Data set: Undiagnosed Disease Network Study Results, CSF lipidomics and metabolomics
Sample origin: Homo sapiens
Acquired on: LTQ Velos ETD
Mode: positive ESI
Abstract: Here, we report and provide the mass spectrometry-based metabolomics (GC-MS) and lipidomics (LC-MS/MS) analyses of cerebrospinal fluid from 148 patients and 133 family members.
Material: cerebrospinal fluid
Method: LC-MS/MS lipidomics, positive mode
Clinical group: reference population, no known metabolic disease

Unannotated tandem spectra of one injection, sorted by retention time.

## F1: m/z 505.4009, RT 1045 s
253.125=6%  283.281=6%  299.042=7%  347.079=7%  384.238=9%  387.410=8%  391.171=7%  405.121=8%  417.129=13%  419.913=12%  420.959=7%  429.122=14%  431.233=8%  445.253=20%  446.157=9%  447.229=24%  459.387=7%  461.335=9%  470.223=11%  487.366=58%  488.249=53%  497.003=100%

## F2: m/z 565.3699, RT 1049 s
97.101=4%  102.985=75%  105.001=100%  106.990=24%  111.117=4%  120.996=35%  123.011=2%  138.962=10%  210.984=8%  228.994=4%  379.172=3%

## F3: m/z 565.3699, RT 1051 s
121.014=3%  123.135=2%  165.093=9%  169.212=8%  241.215=5%  271.166=97%  273.160=9%  289.155=50%  291.147=22%  307.076=3%  379.137=100%  397.223=5%  505.240=6%  507.292=3%  529.298=2%  546.746=11%  547.388=49%  548.404=10%

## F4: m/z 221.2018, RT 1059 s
111.008=4%  113.109=11%  123.016=5%  133.076=7%  136.150=7%  137.163=6%  159.136=5%  161.151=37%  161.949=6%  163.194=18%  165.183=15%  175.221=31%  177.188=8%  179.139=18%  185.213=5%  193.225=13%  203.108=100%  204.207=16%

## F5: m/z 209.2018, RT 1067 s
99.101=3%  100.137=16%  109.095=4%  113.034=5%  121.121=3%  137.124=3%  149.043=45%  151.183=13%  152.176=34%  163.164=8%  167.095=34%  168.152=4%  181.189=8%  191.079=100%

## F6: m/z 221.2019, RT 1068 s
109.142=15%  113.058=4%  125.152=8%  133.170=8%  137.081=14%  157.075=7%  161.071=27%  162.014=6%  163.057=13%  164.118=8%  165.054=17%  175.222=29%  177.181=5%  179.181=27%  180.013=5%  203.103=100%  204.079=25%

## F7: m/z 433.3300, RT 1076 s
85.111=38%  99.122=18%  127.079=62%  141.071=72%  149.074=18%  167.090=4%  275.038=90%  283.173=3%  287.244=3%  289.098=100%  293.112=19%  303.117=3%  307.183=17%  319.160=2%  320.947=12%  322.936=6%  373.093=8%  375.222=3%  389.338=3%  397.237=4%  415.250=24%  416.227=17%

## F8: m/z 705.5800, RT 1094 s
125.001=2%  184.074=100%  185.078=25%  186.078=10%

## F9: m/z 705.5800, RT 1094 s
184.022=100%  185.052=31%  186.033=13%  686.955=5%  687.623=17%

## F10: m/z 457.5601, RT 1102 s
121.016=100%  301.358=2%  309.284=3%  325.183=5%  327.231=3%  369.101=2%  383.352=2%  384.280=4%  384.883=4%  397.249=5%  399.301=3%  439.398=10%  440.356=4%

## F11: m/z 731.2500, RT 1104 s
125.000=2%  184.074=100%  185.077=14%  237.080=30%  238.081=11%

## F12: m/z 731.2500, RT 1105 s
184.076=22%  185.163=4%  237.088=9%  238.058=4%  681.311=13%  682.198=100%  712.634=3%

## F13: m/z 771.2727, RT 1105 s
110.843=3%  155.203=3%  162.956=100%  167.805=3%  184.074=85%  185.076=4%  203.255=3%  232.830=3%  237.849=3%  283.715=3%  361.374=4%  453.029=3%  472.683=3%  516.298=4%  549.489=13%  550.490=8%  591.728=4%  711.433=27%  712.435=11%

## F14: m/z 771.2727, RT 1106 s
184.026=3%  587.550=3%  588.486=2%  590.617=2%  711.507=100%  712.508=51%

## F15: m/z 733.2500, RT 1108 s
184.029=100%  185.044=6%  237.128=4%  238.109=3%  239.148=2%  683.195=11%  684.183=82%  684.798=2%

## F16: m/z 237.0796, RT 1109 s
104.065=23%  109.133=15%  111.064=12%  123.049=9%  133.156=4%  138.135=14%  140.144=4%  141.062=2%  152.034=15%  153.201=3%  163.060=8%  165.163=2%  172.100=4%  177.226=11%  179.205=19%  181.173=6%  191.083=7%  195.137=9%  209.184=5%  219.108=100%  220.110=11%  223.138=3%

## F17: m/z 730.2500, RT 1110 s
184.067=22%  237.081=11%  681.249=100%

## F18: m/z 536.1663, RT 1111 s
147.066=14%  149.045=49%  167.056=5%  221.085=13%  223.064=10%  225.044=3%  239.096=4%  281.052=100%  299.063=64%  326.967=13%  341.019=14%  344.978=18%  355.071=3%  359.030=10%  415.038=42%

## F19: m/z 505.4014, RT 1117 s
291.198=11%  329.303=9%  355.160=8%  376.663=11%  411.697=9%  417.277=27%  418.684=12%  420.994=14%  423.321=8%  431.212=13%  443.299=10%  445.239=18%  447.157=23%  447.762=8%  459.478=9%  469.251=9%  470.158=21%  473.559=10%  487.349=82%  488.243=78%  496.893=100%  497.529=22%

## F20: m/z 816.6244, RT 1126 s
341.274=4%  478.434=14%  502.413=53%  503.335=4%  552.326=6%  560.453=8%  631.597=60%  633.540=7%  674.888=6%  675.650=65%  676.901=5%  686.339=5%  756.681=17%  757.532=35%  758.652=100%  780.679=25%  781.642=22%  786.972=8%  797.183=11%  798.506=34%  799.690=66%  807.897=5%

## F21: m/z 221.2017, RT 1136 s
111.099=1%  122.906=1%  127.084=1%  139.081=1%  161.159=2%  162.039=1%  163.118=2%  164.191=1%  175.119=3%  177.154=1%  179.144=2%  185.158=1%  189.173=1%  193.152=3%  203.207=11%  204.117=3%  221.201=100%

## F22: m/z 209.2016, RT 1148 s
109.096=4%  111.137=3%  123.129=4%  124.144=21%  139.141=31%  149.149=55%  152.154=45%  163.164=11%  166.201=9%  167.088=36%  168.106=3%  182.183=69%  191.107=100%

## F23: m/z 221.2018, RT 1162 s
125.043=10%  133.119=6%  136.173=7%  137.160=8%  149.155=7%  151.138=17%  159.198=5%  161.156=9%  161.894=6%  165.185=15%  173.189=6%  175.204=24%  177.125=5%  179.197=26%  185.119=8%  193.146=12%  203.204=100%  204.138=27%

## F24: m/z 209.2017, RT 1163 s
100.117=27%  121.151=4%  124.148=20%  125.091=5%  135.114=10%  138.170=7%  139.158=44%  149.008=50%  151.178=12%  163.210=10%  167.114=45%  167.907=5%  173.137=5%  177.128=7%  181.204=11%  182.235=97%  191.109=100%  206.265=3%

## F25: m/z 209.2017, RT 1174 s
83.088=1%  100.073=5%  109.146=2%  110.119=1%  111.138=1%  123.130=2%  124.113=7%  138.117=1%  139.088=12%  148.979=24%  151.131=4%  153.087=8%  163.181=4%  167.148=11%  168.029=1%  173.224=1%  177.138=1%  181.130=4%  182.201=27%  191.104=45%  206.255=2%  209.201=100%

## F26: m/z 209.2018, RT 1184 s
81.109=3%  124.145=20%  135.108=8%  149.073=58%  152.186=47%  153.182=11%  163.197=7%  166.182=15%  167.096=43%  168.141=5%  177.178=4%  191.059=100%  192.162=26%  206.259=6%

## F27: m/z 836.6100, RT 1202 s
184.075=100%  185.039=17%  186.043=5%  478.416=6%  479.378=3%  579.343=4%  580.367=6%

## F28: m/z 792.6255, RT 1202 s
184.099=21%  262.291=4%  478.335=15%  479.472=2%  504.407=2%  516.670=2%  526.400=2%  612.666=14%  630.712=6%  651.569=43%  663.958=5%  664.864=3%  733.512=27%  734.641=36%  753.647=3%  756.625=5%  757.564=3%  762.598=3%  763.213=3%  774.596=100%  775.726=6%

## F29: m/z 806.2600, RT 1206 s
163.061=3%  223.065=2%  237.080=100%  238.081=26%  239.077=25%  311.100=5%  312.100=3%

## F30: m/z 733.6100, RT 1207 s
184.077=100%  185.055=24%  186.054=8%  714.691=5%  715.673=10%

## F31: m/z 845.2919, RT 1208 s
478.343=48%  479.394=24%  480.427=10%  504.473=100%  505.383=36%  506.420=26%  546.396=9%  587.396=10%  588.421=16%  704.044=8%  753.731=10%  760.698=29%  774.688=100%  784.713=67%  785.727=78%  786.701=12%  798.688=25%  815.304=52%  826.818=9%  827.707=19%  832.780=8%  836.629=14%

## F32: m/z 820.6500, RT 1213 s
184.028=25%  637.594=2%  749.563=3%  760.952=2%  761.669=11%  762.639=28%  782.613=100%  783.638=24%  803.710=3%

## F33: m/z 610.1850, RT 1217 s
147.066=5%  149.046=17%  221.085=35%  225.044=2%  239.096=10%  267.000=14%  281.052=24%  285.011=29%  299.063=15%  326.967=3%  344.978=4%  355.071=100%  400.986=18%  415.039=10%  418.997=5%

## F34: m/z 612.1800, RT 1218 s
147.066=6%  149.045=21%  221.085=36%  222.086=10%  223.082=15%  239.096=11%  267.000=8%  268.997=8%  281.052=17%  282.053=7%  283.049=13%  285.011=21%  286.012=7%  287.008=15%  299.062=10%  301.060=8%  355.071=64%  356.072=38%  357.069=100%  401.987=5%  402.984=22%  417.036=13%

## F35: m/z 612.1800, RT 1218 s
221.149=4%  223.037=2%  281.025=4%  282.131=2%  283.087=4%  355.101=56%  356.083=36%  357.057=100%  371.136=3%  373.078=5%  579.071=10%  595.129=6%

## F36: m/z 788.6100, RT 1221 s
184.069=100%  185.054=24%  186.058=8%  788.604=11%

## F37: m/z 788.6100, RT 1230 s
184.069=100%  185.044=27%  186.059=10%

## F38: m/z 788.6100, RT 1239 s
184.043=100%  185.033=25%  186.040=10%  729.539=4%

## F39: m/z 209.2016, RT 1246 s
121.136=5%  125.143=11%  138.167=5%  139.175=32%  149.074=58%  151.185=12%  152.153=47%  153.187=16%  163.174=10%  167.140=51%  181.129=7%  191.108=100%  206.234=3%

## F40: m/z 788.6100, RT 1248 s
184.071=100%  185.037=24%  186.041=9%

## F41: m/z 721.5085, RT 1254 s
184.117=52%  283.350=25%  285.223=26%  379.078=35%  437.213=25%  446.493=27%  454.536=41%  571.362=19%  575.534=58%  601.609=37%  603.688=39%  621.373=53%  630.457=19%  633.404=38%  639.198=66%  653.496=17%  661.418=17%  663.563=47%  685.440=43%  702.804=30%  703.522=74%  704.395=100%

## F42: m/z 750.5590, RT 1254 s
125.001=2%  184.074=100%  185.078=29%  186.078=11%  551.334=2%  607.393=2%

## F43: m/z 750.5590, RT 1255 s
184.022=100%  185.041=16%  186.120=4%  364.370=2%  390.314=3%  392.179=3%  496.404=3%  607.415=2%  609.506=4%  625.568=13%  626.534=13%  651.535=2%  663.529=17%  664.445=3%  692.607=2%  718.661=3%  731.768=2%  732.508=3%  733.628=3%

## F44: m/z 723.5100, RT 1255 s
431.266=4%  465.268=3%  479.225=3%  577.507=3%  593.337=4%  595.532=3%  599.575=38%  607.356=5%  608.698=4%  625.527=6%  662.672=5%  663.445=40%  664.484=100%  665.555=2%  687.294=4%  705.355=43%  706.563=34%  707.238=2%  715.058=2%

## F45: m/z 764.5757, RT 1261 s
102.128=100%  171.195=3%  184.074=77%  185.078=15%  186.078=10%  225.814=3%  236.239=5%  262.256=5%  264.270=5%  265.270=5%  387.292=9%  485.501=3%  496.906=3%  590.460=3%  597.450=3%  652.648=3%  686.407=3%  709.654=3%  739.237=3%  746.434=7%

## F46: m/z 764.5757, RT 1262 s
184.036=96%  185.106=27%  265.291=20%  378.292=95%  379.400=33%  387.455=44%  404.376=54%  582.812=24%  583.565=69%  584.732=69%  601.711=21%  623.781=33%  663.501=83%  679.319=22%  704.018=30%  704.813=22%  705.733=21%  726.704=38%  728.626=54%  745.679=28%  746.728=100%  747.665=55%

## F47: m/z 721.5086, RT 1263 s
184.227=100%  186.228=21%  269.067=10%  342.347=20%  345.371=14%  353.310=22%  391.184=11%  401.190=20%  449.200=21%  473.810=10%  500.260=11%  501.868=10%  520.463=12%  587.475=11%  591.492=29%  596.867=12%  646.808=20%  657.897=34%  661.621=15%  663.523=19%  704.016=21%  704.999=11%

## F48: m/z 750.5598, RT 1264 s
146.982=3%  184.074=100%  185.078=20%  186.078=4%  495.253=3%  607.376=2%

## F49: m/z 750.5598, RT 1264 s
184.041=100%  185.121=26%  186.178=8%  390.266=10%  496.477=9%  608.731=11%  609.716=67%  625.579=29%  626.696=27%  663.624=22%  665.497=5%  676.893=6%  690.641=10%  691.660=9%  692.604=10%  701.209=5%  707.686=28%  715.639=6%  731.880=6%  732.753=10%  733.731=14%  741.324=7%

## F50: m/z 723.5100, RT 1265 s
184.141=11%  367.321=5%  537.452=5%  577.386=5%  592.538=5%  598.615=5%  599.631=46%  608.453=5%  625.425=18%  633.728=6%  649.698=8%  661.582=6%  663.532=67%  664.611=86%  665.546=11%  680.670=7%  687.639=5%  691.701=5%  704.903=19%  705.529=100%  706.555=83%  715.240=5%

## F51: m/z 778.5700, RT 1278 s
385.328=16%  386.329=31%  387.318=21%  389.391=10%  390.349=33%  392.382=70%  393.356=100%  394.327=55%  637.573=4%  760.642=44%

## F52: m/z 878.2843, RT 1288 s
237.117=15%  311.131=2%  607.192=4%  828.440=10%  829.338=100%

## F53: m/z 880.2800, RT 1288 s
163.061=5%  207.069=2%  223.065=4%  237.080=100%  238.081=26%  239.077=22%  311.099=6%  312.100=3%  313.097=2%

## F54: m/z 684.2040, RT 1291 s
147.066=8%  149.045=29%  167.056=3%  207.033=9%  221.085=45%  223.064=6%  225.044=27%  239.096=12%  267.000=10%  281.052=19%  285.011=19%  295.104=3%  299.063=12%  324.987=4%  341.019=100%  355.071=58%  359.030=69%  400.986=17%  415.038=3%  418.997=4%  429.090=28%  475.005=7%

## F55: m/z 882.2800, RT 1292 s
163.061=5%  164.061=2%  207.069=3%  223.065=4%  237.080=100%  238.081=42%  239.077=56%  240.078=9%  241.073=4%  311.099=4%  312.099=2%  313.097=4%

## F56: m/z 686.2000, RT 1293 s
149.045=49%  207.033=15%  221.085=63%  222.086=19%  223.080=20%  225.044=41%  239.096=16%  281.053=21%  285.010=18%  341.019=96%  342.020=50%  343.017=100%  355.071=64%  356.072=35%  357.069=68%  359.030=65%  360.031=39%  361.028=72%  402.984=17%  429.090=22%  430.091=18%  431.088=51%

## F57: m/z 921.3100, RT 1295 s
271.146=8%  379.343=6%  493.468=11%  502.584=10%  506.479=6%  593.643=7%  621.503=9%  781.370=7%  801.776=10%  820.690=11%  823.712=7%  834.071=6%  835.747=57%  836.785=38%  860.743=97%  861.822=100%  862.871=53%  863.756=13%  872.047=7%  890.424=14%  903.796=56%  904.661=15%

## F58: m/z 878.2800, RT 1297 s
237.075=17%  311.103=3%  607.140=4%  818.648=6%  819.635=3%  828.671=18%  829.324=100%

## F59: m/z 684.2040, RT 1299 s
147.066=9%  149.045=28%  167.056=4%  207.033=10%  221.085=48%  223.064=7%  225.044=28%  239.096=13%  267.000=9%  281.052=19%  285.011=18%  295.104=3%  299.062=11%  324.988=2%  341.019=100%  355.071=64%  359.030=70%  400.986=16%  415.040=3%  418.996=4%  429.090=38%  475.005=8%

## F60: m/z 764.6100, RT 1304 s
184.050=100%  185.042=22%  186.035=7%
